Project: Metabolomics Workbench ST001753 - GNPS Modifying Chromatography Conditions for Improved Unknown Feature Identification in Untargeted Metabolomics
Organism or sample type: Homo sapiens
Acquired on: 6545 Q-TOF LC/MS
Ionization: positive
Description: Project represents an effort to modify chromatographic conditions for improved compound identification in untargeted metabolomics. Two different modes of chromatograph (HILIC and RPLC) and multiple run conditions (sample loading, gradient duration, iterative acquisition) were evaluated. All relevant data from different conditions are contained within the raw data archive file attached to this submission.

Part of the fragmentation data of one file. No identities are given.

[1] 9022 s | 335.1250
#;Ion m/z;rel. int.
1;90.975;6.1
2;122.881;8.8
3;122.908;1.1
4;137.056;9.0
5;161.097;15.4
6;163.069;5.9
7;200.939;1.7
8;244.785;1.3
9;267.043;1.2
10;303.161;1.1
11;303.227;4.4
12;304.083;4.0
13;307.277;1.2
14;335.124;100.0

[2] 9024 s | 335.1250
#;Ion m/z;rel. int.
1;64.036;9.9
2;64.974;11.0
3;88.979;6.9
4;91.054;15.4
5;149.020;19.7
6;173.130;13.1
7;186.997;7.6
8;218.116;37.1
9;218.152;3.3
10;228.902;8.5
11;253.163;15.7
12;267.090;24.4
13;315.830;7.2
14;335.122;100.0

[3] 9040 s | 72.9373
#;Ion m/z;rel. int.
1;41.038;18.4
2;42.035;9.2
3;43.018;37.5
4;43.055;27.0
5;43.388;4.9
6;44.049;26.5
7;45.034;77.7
8;46.065;23.6
9;55.935;100.0
10;56.049;13.6
11;72.937;99.3

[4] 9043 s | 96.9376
#;Ion m/z;rel. int.
1;42.222;6.1
2;55.946;100.0
3;67.051;12.0
4;82.042;11.3

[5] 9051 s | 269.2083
#;Ion m/z;rel. int.
1;64.977;42.7
2;73.038;100.0
3;133.063;25.0
4;176.094;58.1
5;181.056;48.2
6;181.152;16.3
7;226.249;16.6
8;251.144;4.2
9;269.211;95.8

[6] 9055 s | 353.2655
#;Ion m/z;rel. int.
1;72.080;100.0
2;80.948;28.1
3;83.008;25.0
4;90.979;41.6
5;105.056;41.7
6;137.053;42.1
7;148.981;9.9
8;166.129;23.2
9;193.118;12.8
10;240.976;13.6
11;243.210;27.5
12;271.185;12.5
13;308.292;75.0
14;308.835;8.9

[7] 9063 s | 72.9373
#;Ion m/z;rel. int.
1;41.039;18.1
2;42.035;44.0
3;43.001;7.8
4;43.017;11.2
5;44.013;4.5
6;44.050;81.1
7;45.034;36.8
8;55.935;38.3
9;56.050;11.0
10;57.032;5.5
11;57.058;8.2
12;58.066;16.7
13;70.065;8.5
14;72.937;100.0

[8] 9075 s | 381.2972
#;Ion m/z;rel. int.
1;81.070;100.0
2;105.035;69.4
3;176.923;40.8
4;213.036;69.1
5;250.004;14.9
6;257.151;43.5
7;261.106;71.5
8;289.881;47.8
9;323.941;34.7
10;325.213;39.2
11;335.222;26.4
12;349.194;7.4

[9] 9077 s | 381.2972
#;Ion m/z;rel. int.
1;75.055;1.3
2;187.112;7.0
3;201.809;17.7
4;247.812;20.8
5;247.871;1.2
6;258.801;29.4
7;310.170;13.9
8;312.914;4.4
9;313.123;5.5
10;349.902;6.5
11;381.293;100.0

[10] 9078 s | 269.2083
#;Ion m/z;rel. int.
1;43.019;23.9
2;55.055;87.2
3;55.087;5.1
4;57.070;43.9
5;61.999;21.0
6;64.976;46.8
7;69.069;36.0
8;83.083;15.4
9;99.080;44.2
10;120.083;47.3
11;194.024;82.0
12;209.166;20.0
13;251.206;48.6
14;269.207;100.0

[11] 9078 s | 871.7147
#;Ion m/z;rel. int.
1;90.977;1.5
2;226.944;1.2
3;266.027;1.2
4;281.895;1.3
5;475.374;0.9
6;531.784;1.7
7;599.037;2.0
8;599.502;1.6
9;659.284;1.9
10;718.265;3.1
11;803.458;1.0
12;804.533;1.5
13;804.575;1.1
14;871.709;100.0

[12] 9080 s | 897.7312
#;Ion m/z;rel. int.
1;226.947;4.2
2;228.951;1.4
3;556.843;1.9
4;614.817;1.3
5;621.821;1.3
6;625.839;1.4
7;692.829;2.3
8;715.630;1.1
9;829.542;1.3
10;830.510;2.9
11;830.561;3.8
12;834.535;7.7
13;888.853;3.0
14;897.731;100.0

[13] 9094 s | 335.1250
#;Ion m/z;rel. int.
1;62.982;11.8
2;136.820;3.9
3;167.082;19.9
4;231.086;5.3
5;258.995;3.3
6;283.100;7.4
7;289.140;9.2
8;305.271;4.4
9;335.124;100.0

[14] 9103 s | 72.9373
#;Ion m/z;rel. int.
1;41.038;12.6
2;43.018;11.4
3;44.012;17.5
4;44.050;9.2
5;45.034;54.2
6;55.055;17.8
7;55.934;100.0
8;72.937;72.4

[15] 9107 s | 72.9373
#;Ion m/z;rel. int.
1;42.033;2.7
2;42.999;5.5
3;43.018;5.9
4;44.050;56.9
5;45.034;30.7
6;45.052;28.7
7;55.053;6.5
8;55.934;38.6
9;58.064;12.8
10;72.937;100.0

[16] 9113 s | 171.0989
#;Ion m/z;rel. int.
1;53.949;100.0
2;53.971;9.6
3;55.055;49.0
4;70.939;64.3
5;93.973;66.0
6;94.975;10.3
7;97.937;53.4
8;142.139;45.8
9;143.860;16.8
10;169.073;12.1

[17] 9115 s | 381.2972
#;Ion m/z;rel. int.
1;46.064;3.4
2;74.099;3.4
3;76.997;4.8
4;119.081;6.5
5;123.043;13.5
6;222.150;3.6
7;241.150;12.1
8;247.159;8.6
9;268.961;5.7
10;275.835;6.8
11;307.199;3.3
12;349.155;4.0
13;349.291;5.0
14;381.296;100.0

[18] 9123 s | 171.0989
#;Ion m/z;rel. int.
1;67.051;12.5
2;72.046;44.2
3;79.952;100.0
4;93.968;88.9
5;94.977;36.0
6;98.962;44.9
7;111.081;21.3
8;140.893;13.8

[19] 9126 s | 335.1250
#;Ion m/z;rel. int.
1;45.034;33.6
2;71.087;20.6
3;115.074;10.5
4;159.115;26.7
5;184.889;15.0
6;209.082;16.1
7;215.142;29.0
8;249.141;14.2
9;275.191;17.0
10;287.000;30.6
11;294.233;18.0
12;303.117;6.2
13;303.222;12.4
14;335.120;100.0

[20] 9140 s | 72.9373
#;Ion m/z;rel. int.
1;42.033;4.4
2;43.017;3.2
3;44.013;5.2
4;44.050;21.4
5;45.015;4.8
6;45.034;25.3
7;46.064;13.5
8;55.935;69.6
9;58.064;8.0
10;72.937;100.0

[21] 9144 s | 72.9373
#;Ion m/z;rel. int.
1;41.039;12.7
2;43.018;8.0
3;43.042;5.9
4;44.050;13.5
5;44.997;16.3
6;45.034;65.9
7;55.934;52.0
8;72.937;100.0

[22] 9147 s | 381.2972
#;Ion m/z;rel. int.
1;64.978;26.3
2;89.056;2.5
3;179.103;22.7
4;179.139;2.5
5;215.918;2.0
6;220.169;4.6
7;283.116;5.2
8;290.242;10.2
9;314.092;2.3
10;325.210;7.0
11;349.168;7.7
12;381.298;100.0

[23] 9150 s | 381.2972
#;Ion m/z;rel. int.
1;73.040;5.1
2;186.882;2.8
3;214.894;5.4
4;218.089;7.3
5;234.875;4.7
6;269.258;2.9
7;279.192;6.2
8;305.891;3.0
9;331.332;4.8
10;333.041;13.5
11;340.193;10.4
12;340.358;16.7
13;346.134;3.5
14;381.299;100.0

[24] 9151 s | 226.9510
#;Ion m/z;rel. int.
1;55.054;8.9
2;80.058;10.2
3;90.976;100.0
4;106.998;11.9
5;167.020;12.2

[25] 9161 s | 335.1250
#;Ion m/z;rel. int.
1;46.066;13.7
2;55.016;48.6
3;57.069;16.6
4;64.977;32.0
5;71.084;24.9
6;90.974;15.0
7;174.019;16.8
8;178.931;51.2
9;185.153;16.7
10;199.047;20.5
11;247.158;15.1
12;263.137;12.3
13;289.004;28.6
14;335.128;100.0

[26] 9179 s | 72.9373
#;Ion m/z;rel. int.
1;41.039;10.8
2;43.017;5.3
3;44.051;36.1
4;45.034;79.2
5;46.068;17.3
6;55.935;48.7
7;72.937;100.0

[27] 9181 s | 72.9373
#;Ion m/z;rel. int.
1;41.039;11.5
2;43.018;19.0
3;44.049;8.6
4;44.996;5.4
5;45.034;70.0
6;49.212;3.6
7;54.948;7.3
8;55.935;59.7
9;55.960;3.4
10;72.937;100.0

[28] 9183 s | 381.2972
#;Ion m/z;rel. int.
1;74.094;19.6
2;90.975;31.0
3;117.052;46.4
4;117.087;3.4
5;139.144;13.1
6;164.025;20.9
7;196.044;44.3
8;204.954;16.9
9;204.986;2.9
10;282.198;9.9
11;319.293;29.5
12;335.250;36.0
13;336.246;9.0
14;381.299;100.0

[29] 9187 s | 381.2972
#;Ion m/z;rel. int.
1;57.071;19.4
2;64.978;9.3
3;69.072;21.5
4;81.069;11.3
5;146.909;23.9
6;171.111;15.1
7;177.074;15.1
8;224.199;7.3
9;235.912;11.2
10;245.022;6.4
11;281.079;10.2
12;313.054;14.6
13;349.241;12.3
14;381.298;100.0

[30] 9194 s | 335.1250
#;Ion m/z;rel. int.
1;55.052;9.7
2;60.957;18.2
3;64.978;15.5
4;91.052;3.9
5;95.082;2.5
6;228.908;2.5
7;228.981;11.6
8;237.123;12.2
9;258.986;6.1
10;259.992;3.2
11;279.063;8.6
12;295.238;5.0
13;317.075;14.3
14;335.124;100.0
